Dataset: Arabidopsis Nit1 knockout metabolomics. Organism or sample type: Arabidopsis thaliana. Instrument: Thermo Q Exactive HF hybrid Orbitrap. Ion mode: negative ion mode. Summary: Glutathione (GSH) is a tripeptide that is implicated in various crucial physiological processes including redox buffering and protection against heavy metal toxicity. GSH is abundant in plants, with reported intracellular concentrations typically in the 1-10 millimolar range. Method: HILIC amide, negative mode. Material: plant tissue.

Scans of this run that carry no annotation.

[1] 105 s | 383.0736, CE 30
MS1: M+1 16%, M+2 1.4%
ion at 320.0786, 27 / ion at 260.0567, 265 / ion at 202.0500, 166 / ion at 184.0394, 143
ion at 175.0241, 170 / ion at 115.0033, 24 / ion at 61.9870, 999

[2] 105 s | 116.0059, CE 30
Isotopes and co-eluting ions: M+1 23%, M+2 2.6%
ion at 116.0058, 108 / ion at 72.0159, 999 / ion at 71.0126, 279 / ion at 66.0354, 61
ion at 52.9656, 55

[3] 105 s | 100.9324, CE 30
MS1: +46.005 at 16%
ion at 100.9324, 999 / ion at 73.0281, 61 / ion at 59.0124, 16

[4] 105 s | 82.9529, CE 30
ion at 82.9529, 999 / ion at 66.9579, 67

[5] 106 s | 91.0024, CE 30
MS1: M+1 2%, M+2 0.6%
ion at 77.5726, 939 / ion at 74.6164, 863 / ion at 74.0132, 999 / ion at 70.0127, 941
ion at 62.5807, 914

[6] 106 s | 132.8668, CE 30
ion at 132.8669, 999 / ion at 115.0024, 8 / ion at 71.0123, 7

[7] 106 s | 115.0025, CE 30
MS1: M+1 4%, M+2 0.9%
ion at 115.0024, 147 / ion at 71.0126, 999

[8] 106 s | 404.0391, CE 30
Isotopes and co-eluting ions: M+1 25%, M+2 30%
ion at 82.9529, 999

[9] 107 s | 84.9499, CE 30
ion at 84.9500, 999 / ion at 68.9550, 65

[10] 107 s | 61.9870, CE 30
ion at 61.9870, 999

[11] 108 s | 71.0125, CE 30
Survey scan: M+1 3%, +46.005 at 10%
ion at 71.0126, 999 / ion at 70.8546, 10

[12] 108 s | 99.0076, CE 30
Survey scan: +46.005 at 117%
ion at 99.0078, 400 / ion at 71.0125, 999 / ion at 53.0021, 80
